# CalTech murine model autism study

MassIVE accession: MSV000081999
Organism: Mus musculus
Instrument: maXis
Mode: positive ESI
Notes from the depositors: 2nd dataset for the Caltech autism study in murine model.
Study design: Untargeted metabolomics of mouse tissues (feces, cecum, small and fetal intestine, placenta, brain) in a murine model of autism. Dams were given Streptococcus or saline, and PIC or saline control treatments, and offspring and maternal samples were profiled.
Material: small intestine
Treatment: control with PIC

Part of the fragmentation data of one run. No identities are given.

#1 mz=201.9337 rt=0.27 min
112.1122(109) / 129.1394(69) / 142.9970(177) / 201.9338(999)

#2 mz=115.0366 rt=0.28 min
86.0701(36) / 115.0360(999)

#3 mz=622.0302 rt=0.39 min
246.9297(31) / 247.9346(37) / 288.9381(41) / 291.9367(28) / 331.9539(69) / 333.9549(24) / 455.9911(48) / 475.9891(37) / 540.0058(128) / 622.0262(999)

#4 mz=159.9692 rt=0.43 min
84.0441(206) / 87.0072(113) / 113.9617(233) / 116.0516(103) / 118.9404(133) / 126.0887(120) / 135.9562(130) / 141.9598(220) / 153.9802(113) / 159.9686(999)

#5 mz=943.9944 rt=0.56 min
292.0779(66) / 358.9596(98) / 399.9391(69) / 409.8520(82) / 459.4360(80) / 507.5000(80) / 674.4523(66) / 743.9935(72) / 782.9749(64) / 943.9977(999)

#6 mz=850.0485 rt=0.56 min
159.0293(57) / 523.9666(62) / 675.9545(104) / 675.9940(91) / 693.9879(55) / 807.6005(49) / 808.0014(999) / 809.0157(223) / 810.0055(74) / 850.0506(384)

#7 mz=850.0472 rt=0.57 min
342.9019(57) / 523.9853(49) / 543.9589(58) / 655.9547(54) / 655.9846(54) / 671.5281(64) / 675.9975(60) / 808.0046(999) / 809.0004(198) / 850.0554(257)

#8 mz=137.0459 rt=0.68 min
118.9390(50) / 137.0454(999)

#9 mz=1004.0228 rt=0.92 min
83.0223(102) / 415.4890(96) / 568.7371(118) / 695.4251(80) / 722.0001(96) / 745.2766(80) / 890.0180(90) / 943.9834(999) / 944.9456(83) / 944.9938(327)

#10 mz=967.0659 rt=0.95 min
549.8065(60) / 605.9380(63) / 789.9725(83) / 789.9993(104) / 872.0303(79) / 921.8928(65) / 922.0004(999) / 922.9845(158) / 923.0287(158) / 923.9882(81)

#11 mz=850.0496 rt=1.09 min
254.9769(47) / 479.4662(52) / 574.3474(52) / 620.5709(55) / 655.3146(53) / 676.0017(101) / 807.9996(999) / 808.9498(91) / 809.0253(104) / 850.0477(335)

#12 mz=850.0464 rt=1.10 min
149.0579(54) / 222.0648(35) / 499.8055(47) / 649.8423(38) / 675.9865(131) / 676.9631(36) / 807.4597(51) / 808.0007(999) / 809.0012(114) / 850.0467(292)

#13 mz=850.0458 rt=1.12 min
137.9879(46) / 248.8333(49) / 256.9643(53) / 655.9807(45) / 675.9716(55) / 691.8820(55) / 765.9989(46) / 808.0017(999) / 809.0068(243) / 850.0418(410)

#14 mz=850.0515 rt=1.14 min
309.8319(87) / 452.3316(97) / 523.9503(128) / 543.9669(151) / 653.8303(87) / 655.9725(151) / 675.9728(253) / 807.9984(999) / 809.0116(337) / 850.0463(455)

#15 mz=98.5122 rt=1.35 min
87.0031(110) / 96.0130(296) / 98.5110(999)

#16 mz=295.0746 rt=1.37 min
97.0297(213) / 112.0508(609) / 135.0279(73) / 136.0671(101) / 152.0561(999) / 153.0392(85) / 153.0567(89) / 157.0515(131) / 244.0938(76) / 272.9954(82)

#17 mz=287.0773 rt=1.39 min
97.0291(345) / 102.0564(92) / 112.0500(636) / 114.0532(89) / 119.0365(104) / 136.0611(999) / 137.0682(98) / 154.0572(150) / 252.1369(98) / 287.0797(179)

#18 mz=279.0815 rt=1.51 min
132.0118(917) / 146.0290(207) / 148.0762(909) / 160.0785(199) / 172.0216(168) / 174.0861(176) / 190.0332(999) / 204.0426(168) / 224.0038(172) / 259.0880(172)

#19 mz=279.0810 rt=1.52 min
86.0043(150) / 120.0796(126) / 132.0111(677) / 146.0679(199) / 148.0761(999) / 189.0253(142) / 190.0304(438) / 192.0456(260) / 262.0443(148) / 279.0779(717)

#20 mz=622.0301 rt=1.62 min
247.9283(58) / 265.9487(50) / 274.9383(43) / 287.9510(40) / 331.9525(36) / 429.4985(45) / 540.0058(110) / 558.0027(36) / 619.9850(38) / 622.0283(999)

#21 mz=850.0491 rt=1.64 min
245.9369(70) / 501.0069(55) / 563.9753(67) / 675.9821(110) / 768.3289(55) / 807.9104(119) / 808.0004(999) / 809.0031(180) / 822.0452(58) / 850.0416(231)

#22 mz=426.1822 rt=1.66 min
110.0707(326) / 212.1482(105) / 293.1111(81) / 311.1220(135) / 319.6965(90) / 329.1308(127) / 341.1783(79) / 391.2082(96) / 424.1545(92) / 426.1796(999)

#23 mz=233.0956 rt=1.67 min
113.0380(136) / 130.0715(128) / 130.0853(185) / 149.0575(109) / 162.0211(98) / 164.9931(90) / 172.0842(136) / 186.1622(111) / 216.0667(212) / 233.0923(999)

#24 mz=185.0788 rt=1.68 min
131.0322(59) / 138.0491(57) / 138.0644(71) / 146.0419(61) / 146.9519(65) / 149.9175(57) / 161.9737(172) / 179.0477(77) / 181.0108(67) / 185.0818(999)

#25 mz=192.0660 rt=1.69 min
106.0040(70) / 117.0932(58) / 121.9656(58) / 145.9556(83) / 146.0610(999) / 147.0607(272) / 149.0102(88) / 164.9894(68) / 186.9358(63) / 192.0654(551)

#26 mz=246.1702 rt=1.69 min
85.0283(302) / 113.0360(88) / 131.0055(110) / 135.0023(69) / 145.0175(88) / 149.0110(135) / 187.0994(74) / 191.0238(74) / 211.0704(71) / 246.1680(999)

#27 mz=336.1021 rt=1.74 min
148.0780(554) / 157.0574(180) / 174.0793(617) / 175.0788(220) / 189.0311(292) / 190.0371(459) / 203.0464(396) / 233.1270(189) / 250.1349(189) / 336.1037(999)

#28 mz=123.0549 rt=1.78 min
111.0407(39) / 113.9617(112) / 123.0557(999)

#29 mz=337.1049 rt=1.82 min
148.0771(87) / 149.0238(91) / 153.0614(112) / 205.8652(115) / 208.0951(87) / 244.9531(87) / 246.0540(157) / 257.2451(101) / 301.8303(84) / 337.1091(999)

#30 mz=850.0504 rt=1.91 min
245.9346(111) / 388.1438(97) / 563.9681(113) / 675.9767(191) / 695.9899(101) / 808.0052(999) / 809.0048(282) / 847.4063(113) / 848.4348(125) / 850.0419(519)
